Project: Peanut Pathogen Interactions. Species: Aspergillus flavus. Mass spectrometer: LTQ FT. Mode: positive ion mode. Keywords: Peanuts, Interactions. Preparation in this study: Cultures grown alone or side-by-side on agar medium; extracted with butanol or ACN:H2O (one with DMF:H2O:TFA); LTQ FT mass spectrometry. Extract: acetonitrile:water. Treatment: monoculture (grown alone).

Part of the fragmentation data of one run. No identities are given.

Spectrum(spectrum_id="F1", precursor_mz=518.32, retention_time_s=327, peaks={334.238: 88, 376.098: 147, 426.828: 129, 428.040: 88, 431.776: 104, 436.996: 180, 444.426: 902, 458.384: 129, 459.377: 199, 461.109: 144, 472.114: 93, 473.829: 91, 474.810: 130, 476.712: 86, 485.406: 256, 499.603: 264, 500.293: 1000, 501.177: 210})

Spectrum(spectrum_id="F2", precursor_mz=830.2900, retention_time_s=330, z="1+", peaks={583.448: 138, 587.419: 155, 668.312: 135, 739.898: 105, 749.320: 218, 767.353: 170, 769.479: 227, 770.332: 274, 771.382: 220, 785.212: 241, 786.320: 171, 797.384: 263, 799.158: 116, 801.150: 113, 811.236: 1000, 812.297: 800, 818.178: 120, 820.354: 196})

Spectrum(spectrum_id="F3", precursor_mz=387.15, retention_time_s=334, peaks={205.075: 111, 265.110: 149, 272.120: 207, 273.037: 180, 279.088: 188, 287.136: 312, 288.113: 656, 325.109: 119, 327.023: 116, 341.075: 194, 343.168: 161, 351.048: 186, 354.969: 377, 359.033: 257, 363.881: 409, 368.435: 430, 369.137: 1000, 370.135: 298})

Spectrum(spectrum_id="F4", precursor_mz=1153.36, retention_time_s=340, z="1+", peaks={642.352: 277, 868.382: 224, 916.661: 378, 964.979: 240, 1047.168: 264, 1053.315: 318, 1065.316: 224, 1072.173: 256, 1073.230: 231, 1079.580: 454, 1090.281: 287, 1095.342: 249, 1109.233: 391, 1128.059: 414, 1130.742: 529, 1134.198: 596, 1135.161: 1000, 1136.506: 333})

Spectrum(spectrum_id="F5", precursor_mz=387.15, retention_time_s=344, peaks={204.901: 155, 265.060: 357, 273.062: 146, 279.034: 396, 287.119: 450, 288.055: 837, 327.029: 198, 329.098: 196, 340.290: 139, 341.045: 162, 343.155: 252, 351.056: 188, 355.070: 205, 359.074: 404, 363.971: 242, 368.379: 385, 369.086: 1000, 370.235: 209})

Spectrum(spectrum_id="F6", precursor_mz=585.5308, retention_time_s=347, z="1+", peaks={303.207: 868, 304.107: 245, 305.293: 315, 423.964: 254, 425.068: 399, 445.111: 292, 524.614: 261, 525.891: 860, 527.109: 717, 541.161: 255, 542.300: 232, 553.316: 210, 554.170: 245, 555.195: 231, 558.224: 341, 567.394: 401, 568.179: 1000, 569.192: 887})

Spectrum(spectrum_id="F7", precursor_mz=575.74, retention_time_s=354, peaks={295.218: 519, 319.072: 329, 320.183: 166, 393.129: 278, 413.157: 143, 455.272: 429, 456.357: 178, 515.074: 222, 516.164: 206, 530.139: 195, 531.265: 357, 532.290: 143, 543.046: 196, 544.293: 338, 546.121: 170, 557.208: 758, 558.228: 1000, 559.242: 198})

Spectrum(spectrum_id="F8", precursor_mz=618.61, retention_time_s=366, peaks={283.004: 340, 375.167: 154, 437.324: 177, 456.424: 172, 499.398: 267, 504.256: 193, 515.157: 158, 527.472: 149, 558.101: 177, 559.118: 340, 571.437: 153, 573.569: 148, 575.081: 220, 585.520: 483, 586.358: 269, 599.491: 429, 600.198: 683, 601.125: 1000})

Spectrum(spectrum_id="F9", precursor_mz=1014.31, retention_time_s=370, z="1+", peaks={509.133: 230, 510.188: 48, 527.162: 177, 671.170: 409, 672.184: 123, 689.188: 522, 690.222: 145, 791.211: 66, 833.195: 556, 834.179: 185, 851.194: 1000, 852.191: 335, 853.193: 98, 893.169: 76, 953.200: 994, 954.205: 361, 955.200: 117, 995.192: 102})

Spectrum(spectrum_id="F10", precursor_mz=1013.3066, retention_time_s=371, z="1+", peaks={509.137: 210, 527.174: 180, 671.193: 427, 672.171: 105, 689.167: 541, 690.174: 158, 791.216: 69, 833.210: 564, 834.153: 187, 835.193: 48, 851.211: 977, 852.219: 337, 853.284: 91, 893.224: 77, 953.223: 1000, 954.221: 367, 955.181: 123, 995.211: 111})

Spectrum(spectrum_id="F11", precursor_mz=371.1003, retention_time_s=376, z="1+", peaks={258.877: 92, 283.183: 46, 325.090: 43, 338.044: 48, 339.121: 62, 343.103: 53, 353.122: 130, 354.317: 211, 355.065: 1000, 356.017: 691, 357.005: 46})

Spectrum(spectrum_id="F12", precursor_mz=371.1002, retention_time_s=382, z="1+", peaks={258.998: 59, 283.161: 53, 325.114: 59, 327.104: 46, 338.054: 59, 339.055: 72, 343.024: 63, 353.117: 155, 354.352: 234, 355.048: 1000, 356.024: 792, 357.129: 54})

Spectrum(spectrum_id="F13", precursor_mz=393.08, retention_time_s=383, peaks={230.977: 66, 250.138: 89, 262.127: 124, 281.123: 262, 320.251: 66, 333.088: 109, 346.364: 90, 347.090: 205, 348.198: 69, 349.177: 126, 357.097: 127, 360.343: 90, 361.112: 545, 374.233: 465, 375.122: 1000, 376.173: 127, 383.390: 86, 384.088: 88})

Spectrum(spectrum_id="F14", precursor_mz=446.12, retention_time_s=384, peaks={314.092: 57, 340.920: 76, 342.024: 100, 401.228: 42, 410.114: 41, 427.131: 164, 428.319: 251, 429.046: 485, 429.970: 1000, 436.422: 50})

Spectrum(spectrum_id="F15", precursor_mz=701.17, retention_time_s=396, peaks={419.364: 275, 569.235: 662, 572.093: 217, 601.409: 176, 629.280: 204, 640.582: 233, 641.303: 416, 656.030: 355, 657.322: 463, 668.408: 334, 669.222: 251, 672.423: 160, 682.257: 980, 683.181: 1000, 684.195: 267, 685.097: 161, 688.712: 236, 691.662: 321})

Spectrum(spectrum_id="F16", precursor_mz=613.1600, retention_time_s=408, peaks={355.031: 602, 450.156: 141, 465.214: 129, 483.030: 122, 484.039: 688, 523.106: 123, 567.090: 138, 569.239: 223, 576.242: 163, 577.068: 131, 580.339: 252, 581.913: 128, 584.176: 126, 594.354: 1000, 595.335: 892, 596.472: 146, 597.541: 137, 603.369: 199})

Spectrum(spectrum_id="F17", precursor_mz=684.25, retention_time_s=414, peaks={341.109: 302, 419.335: 370, 428.966: 502, 527.059: 308, 528.242: 306, 542.050: 211, 554.340: 211, 557.240: 242, 564.165: 253, 597.300: 1000, 623.036: 211, 624.933: 340, 639.297: 380, 652.132: 228, 657.462: 219, 665.300: 523, 666.230: 888, 667.168: 352})

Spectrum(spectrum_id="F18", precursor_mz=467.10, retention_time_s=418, peaks={305.051: 220, 347.051: 186, 377.205: 188, 394.189: 269, 407.091: 290, 420.167: 105, 421.201: 168, 422.203: 143, 423.230: 152, 430.207: 144, 431.261: 106, 434.180: 170, 435.240: 549, 448.163: 833, 449.153: 1000, 450.242: 410, 457.502: 181, 458.442: 113})

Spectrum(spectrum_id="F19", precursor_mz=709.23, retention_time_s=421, peaks={464.294: 164, 507.282: 267, 526.272: 237, 527.226: 197, 561.957: 155, 578.484: 220, 588.423: 284, 589.227: 213, 593.134: 421, 611.347: 208, 648.564: 286, 659.104: 184, 662.347: 295, 664.382: 531, 666.311: 161, 676.307: 521, 690.295: 799, 691.270: 1000})

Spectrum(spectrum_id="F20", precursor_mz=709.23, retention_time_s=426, peaks={526.398: 324, 547.249: 193, 568.689: 164, 588.456: 191, 628.293: 164, 629.258: 277, 637.652: 151, 649.200: 144, 651.108: 197, 662.550: 205, 664.470: 194, 665.383: 196, 676.332: 197, 677.370: 198, 689.740: 146, 690.357: 697, 691.131: 1000, 699.561: 333})

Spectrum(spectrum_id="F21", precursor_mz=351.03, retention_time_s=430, peaks={209.967: 214, 221.025: 87, 228.036: 1000, 272.933: 94, 275.003: 168, 278.109: 141, 290.323: 92, 303.165: 102, 304.201: 567, 305.127: 450, 307.144: 167, 315.156: 129, 319.093: 221, 323.150: 241, 332.206: 467, 333.104: 958, 334.112: 90, 342.096: 101})

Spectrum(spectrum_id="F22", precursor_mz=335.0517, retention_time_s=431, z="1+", peaks={289.160: 60, 303.200: 58, 305.971: 775, 307.003: 1000, 308.029: 251, 317.160: 199, 318.072: 172, 319.915: 678, 320.977: 200})

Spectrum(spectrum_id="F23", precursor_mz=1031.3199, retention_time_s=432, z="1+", peaks={527.211: 228, 706.142: 116, 707.132: 72, 849.385: 72, 850.209: 200, 851.172: 121, 867.164: 120, 868.135: 587, 869.140: 244, 969.425: 171, 970.216: 1000, 971.206: 441, 972.159: 128, 986.437: 83, 987.280: 78, 1012.305: 362, 1013.253: 177, 1014.360: 122})

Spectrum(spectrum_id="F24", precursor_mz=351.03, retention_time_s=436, peaks={210.112: 165, 228.108: 906, 272.942: 108, 275.038: 132, 278.139: 112, 291.112: 127, 303.175: 136, 304.215: 590, 305.108: 515, 307.087: 169, 315.061: 123, 319.071: 226, 321.087: 112, 322.031: 136, 323.029: 210, 332.041: 559, 333.095: 1000, 342.339: 113})

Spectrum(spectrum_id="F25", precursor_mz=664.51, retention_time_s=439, peaks={501.314: 114, 524.053: 113, 535.103: 170, 541.954: 211, 543.330: 204, 544.286: 149, 603.422: 161, 604.364: 168, 607.232: 120, 617.465: 156, 619.257: 196, 620.222: 215, 631.244: 192, 632.371: 130, 645.302: 1000, 646.248: 513, 647.329: 208, 654.376: 178})

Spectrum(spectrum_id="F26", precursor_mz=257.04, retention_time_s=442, peaks={87.870: 1000, 101.915: 788, 116.069: 333, 129.980: 198, 139.975: 330, 144.076: 145, 158.103: 140, 172.172: 168, 186.099: 162, 197.081: 179, 200.136: 143, 211.041: 219, 214.175: 120, 225.065: 123, 229.045: 160, 238.290: 228, 239.060: 544, 240.115: 318})

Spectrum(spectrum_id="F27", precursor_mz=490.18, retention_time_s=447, peaks={319.170: 236, 328.150: 118, 348.127: 88, 357.136: 85, 401.114: 96, 402.029: 199, 415.394: 93, 430.090: 85, 444.205: 126, 445.467: 102, 446.242: 147, 454.038: 132, 457.373: 307, 458.303: 294, 471.347: 260, 472.167: 1000, 473.044: 245, 481.024: 180})

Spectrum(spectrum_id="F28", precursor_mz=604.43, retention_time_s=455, peaks={272.032: 201, 323.196: 314, 353.059: 938, 434.111: 248, 443.213: 223, 483.241: 295, 515.104: 542, 523.962: 502, 545.182: 236, 558.196: 593, 559.215: 296, 560.410: 262, 561.302: 247, 574.135: 218, 575.188: 284, 585.312: 376, 586.336: 1000, 587.229: 558})

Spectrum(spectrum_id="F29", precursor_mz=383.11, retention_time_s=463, peaks={237.057: 101, 251.087: 117, 268.132: 161, 321.149: 90, 323.130: 145, 336.199: 102, 337.100: 338, 339.111: 285, 339.782: 260, 347.133: 96, 350.428: 190, 351.322: 194, 353.022: 117, 355.022: 464, 364.334: 234, 365.135: 949, 366.165: 180, 374.039: 1000})

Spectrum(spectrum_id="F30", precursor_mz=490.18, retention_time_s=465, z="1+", peaks={319.274: 302, 328.144: 180, 357.110: 131, 375.375: 108, 401.952: 199, 428.334: 111, 429.320: 172, 444.140: 114, 446.211: 165, 454.223: 139, 457.324: 343, 458.348: 370, 459.906: 145, 471.471: 339, 472.186: 1000, 473.001: 358, 475.096: 137, 481.007: 310})

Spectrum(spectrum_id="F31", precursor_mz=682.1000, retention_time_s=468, peaks={319.213: 207, 339.181: 226, 500.140: 291, 527.216: 413, 563.138: 437, 567.246: 224, 589.283: 348, 590.485: 168, 599.962: 282, 607.244: 181, 621.048: 173, 637.307: 178, 650.596: 231, 651.557: 278, 660.300: 228, 663.211: 555, 664.250: 1000, 672.412: 286})

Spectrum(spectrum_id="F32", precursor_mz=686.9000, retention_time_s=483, peaks={262.959: 90, 353.207: 127, 423.979: 86, 434.327: 1000, 435.246: 87, 515.215: 191, 515.901: 150, 524.190: 127, 525.158: 249, 596.094: 154, 605.110: 171, 625.990: 170, 627.121: 185, 642.305: 117, 655.843: 102, 658.118: 99, 668.296: 279, 669.265: 181})

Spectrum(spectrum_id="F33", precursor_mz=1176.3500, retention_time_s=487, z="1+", peaks={509.145: 139, 671.205: 286, 672.199: 132, 689.203: 230, 690.228: 109, 833.224: 409, 834.208: 247, 851.249: 583, 852.239: 367, 995.244: 450, 996.227: 384, 1013.228: 989, 1014.213: 845, 1055.238: 87, 1056.233: 91, 1115.220: 1000, 1116.213: 971, 1158.297: 97})

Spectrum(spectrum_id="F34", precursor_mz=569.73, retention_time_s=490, peaks={387.021: 118, 407.173: 160, 412.183: 89, 433.140: 111, 437.245: 114, 463.288: 129, 479.140: 101, 489.249: 95, 509.122: 336, 523.184: 88, 525.335: 156, 533.057: 87, 534.170: 86, 538.906: 87, 542.290: 1000, 551.073: 473, 552.104: 260, 559.962: 142})

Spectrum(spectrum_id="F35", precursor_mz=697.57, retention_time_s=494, peaks={475.078: 139, 517.080: 263, 527.947: 137, 535.011: 565, 536.021: 199, 537.268: 142, 577.157: 142, 582.453: 160, 615.833: 153, 625.329: 177, 637.104: 868, 638.182: 132, 651.200: 145, 653.363: 243, 662.499: 147, 665.387: 320, 679.126: 1000, 680.126: 347})

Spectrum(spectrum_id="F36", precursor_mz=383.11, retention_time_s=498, peaks={220.957: 74, 251.111: 81, 268.101: 162, 307.336: 86, 323.181: 107, 336.157: 73, 337.076: 201, 339.057: 210, 339.729: 274, 347.354: 73, 350.267: 128, 351.174: 222, 353.141: 69, 355.082: 288, 364.399: 253, 365.132: 722, 366.130: 213, 374.240: 1000})

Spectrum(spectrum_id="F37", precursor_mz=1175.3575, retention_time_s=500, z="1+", peaks={509.135: 123, 671.192: 274, 672.277: 136, 689.183: 209, 690.202: 117, 833.198: 341, 834.210: 248, 851.214: 533, 852.218: 371, 995.208: 370, 996.226: 372, 1013.238: 845, 1014.220: 837, 1055.215: 76, 1056.236: 100, 1115.232: 866, 1116.211: 1000, 1158.314: 92})

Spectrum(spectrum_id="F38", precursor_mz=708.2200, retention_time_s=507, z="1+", peaks={507.284: 162, 519.248: 126, 526.821: 131, 545.371: 209, 546.218: 130, 571.414: 389, 587.461: 563, 607.249: 149, 621.360: 135, 661.459: 313, 662.404: 124, 663.336: 276, 675.427: 315, 689.269: 1000, 690.282: 449, 693.031: 144, 698.433: 200, 699.152: 166})

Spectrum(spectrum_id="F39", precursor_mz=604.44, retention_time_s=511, peaks={272.060: 192, 353.169: 902, 434.246: 220, 483.329: 311, 484.279: 160, 485.159: 163, 490.214: 147, 515.162: 556, 523.925: 541, 544.289: 143, 545.127: 246, 558.244: 438, 561.258: 230, 573.157: 152, 575.191: 246, 585.321: 408, 586.349: 1000, 587.226: 424})

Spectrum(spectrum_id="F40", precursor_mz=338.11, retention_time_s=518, peaks={175.076: 55, 182.019: 859, 183.040: 140, 196.046: 523, 197.107: 128, 218.014: 179, 220.931: 50, 224.200: 80, 247.981: 104, 264.146: 47, 277.913: 1000, 291.055: 101, 292.125: 71, 303.257: 123, 305.095: 52, 319.120: 225, 320.059: 430, 321.183: 252})

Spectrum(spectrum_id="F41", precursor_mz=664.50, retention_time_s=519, peaks={463.382: 185, 501.368: 194, 542.512: 197, 543.401: 498, 548.482: 180, 563.195: 158, 597.542: 147, 603.246: 264, 604.156: 285, 607.187: 285, 619.341: 459, 620.274: 164, 627.425: 156, 631.331: 197, 645.270: 1000, 646.235: 619, 647.221: 553, 654.377: 281})

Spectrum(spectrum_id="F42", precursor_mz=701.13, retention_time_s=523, peaks={502.223: 127, 503.216: 154, 504.297: 127, 538.082: 127, 551.332: 228, 569.177: 427, 577.669: 143, 588.440: 177, 620.194: 150, 638.417: 129, 641.168: 254, 656.217: 157, 657.457: 193, 668.511: 374, 682.232: 753, 683.306: 1000, 684.371: 126, 691.459: 155})

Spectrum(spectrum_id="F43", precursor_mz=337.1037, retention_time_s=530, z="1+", peaks={181.995: 1000, 183.097: 105, 196.014: 621, 197.112: 121, 218.040: 110, 221.068: 57, 224.074: 63, 257.120: 49, 277.889: 689, 291.073: 119, 292.136: 53, 303.322: 70, 305.087: 56, 309.140: 57, 319.117: 231, 320.033: 397, 321.159: 133, 328.697: 49})

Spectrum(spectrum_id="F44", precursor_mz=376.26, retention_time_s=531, peaks={209.057: 227, 275.119: 59, 292.345: 158, 293.184: 898, 302.123: 1000, 358.143: 438, 359.112: 53, 362.142: 176})

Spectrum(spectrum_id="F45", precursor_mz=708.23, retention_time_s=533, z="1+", peaks={481.355: 119, 497.455: 118, 507.541: 215, 526.226: 133, 544.963: 107, 546.333: 111, 571.412: 201, 587.363: 470, 591.341: 121, 592.462: 115, 618.180: 117, 647.197: 170, 661.278: 182, 663.268: 160, 675.533: 251, 689.290: 1000, 690.278: 383, 691.360: 186})

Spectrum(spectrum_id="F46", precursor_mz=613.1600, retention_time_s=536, peaks={355.053: 741, 357.154: 78, 450.117: 41, 482.955: 85, 484.168: 1000, 527.189: 43, 568.192: 47, 569.170: 47, 580.200: 49, 594.239: 207, 595.162: 302, 596.162: 52})

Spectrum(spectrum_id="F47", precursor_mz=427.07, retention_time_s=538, peaks={260.938: 48, 298.027: 171, 306.973: 141, 320.929: 453, 336.266: 67, 345.297: 129, 366.971: 1000, 380.407: 48, 381.015: 427, 394.275: 56, 395.194: 52, 398.957: 155, 408.322: 98, 409.146: 148, 417.462: 48})

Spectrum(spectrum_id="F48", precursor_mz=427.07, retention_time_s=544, peaks={260.908: 50, 264.225: 50, 298.023: 184, 307.038: 143, 320.934: 463, 336.221: 83, 345.220: 151, 366.984: 1000, 380.966: 515, 394.244: 58, 395.147: 52, 399.132: 137, 408.147: 90, 409.088: 209, 417.398: 53})

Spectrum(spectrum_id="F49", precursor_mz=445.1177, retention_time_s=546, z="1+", peaks={283.015: 153, 303.178: 124, 340.780: 135, 353.331: 195, 354.252: 463, 355.219: 185, 364.300: 345, 399.153: 200, 401.169: 253, 402.228: 131, 409.207: 120, 410.056: 134, 413.151: 189, 427.143: 923, 428.193: 781, 428.941: 1000, 429.952: 418, 436.362: 330})

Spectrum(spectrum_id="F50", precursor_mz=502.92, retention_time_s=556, peaks={221.046: 208, 243.138: 404, 261.022: 255, 281.001: 281, 308.059: 396, 319.238: 201, 320.116: 267, 348.191: 229, 356.123: 361, 391.275: 215, 430.369: 366, 441.239: 373, 442.292: 193, 443.209: 1000, 459.229: 629, 471.314: 299, 484.125: 525, 485.152: 907})

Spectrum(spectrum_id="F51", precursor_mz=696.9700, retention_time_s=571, peaks={508.227: 160, 526.855: 345, 530.896: 184, 534.332: 186, 535.183: 469, 550.221: 165, 555.019: 157, 599.104: 191, 616.514: 219, 623.408: 170, 634.449: 715, 635.534: 191, 636.916: 1000, 652.293: 191, 668.306: 173, 678.257: 920, 679.166: 984, 680.110: 332})

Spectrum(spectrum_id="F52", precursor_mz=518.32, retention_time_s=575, peaks={184.120: 140, 331.156: 136, 355.291: 67, 356.385: 111, 428.341: 102, 433.176: 85, 437.026: 79, 444.448: 360, 459.343: 288, 470.374: 79, 474.128: 136, 474.970: 69, 482.289: 77, 483.107: 105, 485.333: 100, 490.072: 275, 500.244: 1000, 501.239: 178})

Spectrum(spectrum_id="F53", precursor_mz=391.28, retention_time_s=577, peaks={227.039: 73, 275.961: 94, 283.053: 69, 293.032: 100, 294.090: 244, 305.127: 151, 331.016: 166, 333.138: 76, 345.225: 160, 347.105: 166, 355.186: 125, 359.244: 149, 360.981: 75, 363.117: 135, 368.046: 137, 373.057: 1000, 374.171: 201, 381.909: 257})

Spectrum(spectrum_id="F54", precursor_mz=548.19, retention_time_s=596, peaks={206.006: 321, 350.043: 246, 385.106: 214, 434.042: 102, 442.215: 79, 449.086: 438, 488.049: 120, 502.250: 117, 503.200: 222, 504.233: 455, 513.385: 81, 516.352: 122, 519.228: 547, 520.168: 1000, 529.286: 340, 530.228: 649, 531.268: 119, 539.400: 91})

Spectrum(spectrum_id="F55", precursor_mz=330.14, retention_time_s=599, peaks={226.098: 98, 244.109: 88, 253.281: 110, 256.953: 96, 263.738: 90, 269.933: 190, 271.278: 80, 272.202: 109, 273.133: 211, 283.038: 72, 284.161: 279, 286.119: 255, 300.261: 121, 301.167: 78, 302.142: 271, 312.135: 1000, 313.098: 144, 321.340: 129})

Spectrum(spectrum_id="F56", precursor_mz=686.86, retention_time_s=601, peaks={263.051: 104, 344.156: 79, 353.105: 441, 423.171: 90, 424.059: 126, 434.206: 1000, 506.693: 75, 515.093: 205, 524.101: 80, 525.168: 243, 596.319: 269, 605.424: 199, 625.950: 113, 627.279: 101, 656.175: 162, 668.407: 189, 669.370: 190, 677.129: 122})

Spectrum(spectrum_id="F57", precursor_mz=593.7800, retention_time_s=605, peaks={413.141: 77, 430.087: 1000, 431.135: 481, 440.949: 106, 463.145: 80, 464.221: 74, 474.198: 90, 533.119: 91, 547.208: 263, 548.214: 240, 549.232: 75, 550.143: 76, 557.239: 111, 561.286: 77, 562.287: 115, 575.198: 650, 576.334: 679, 583.911: 81})
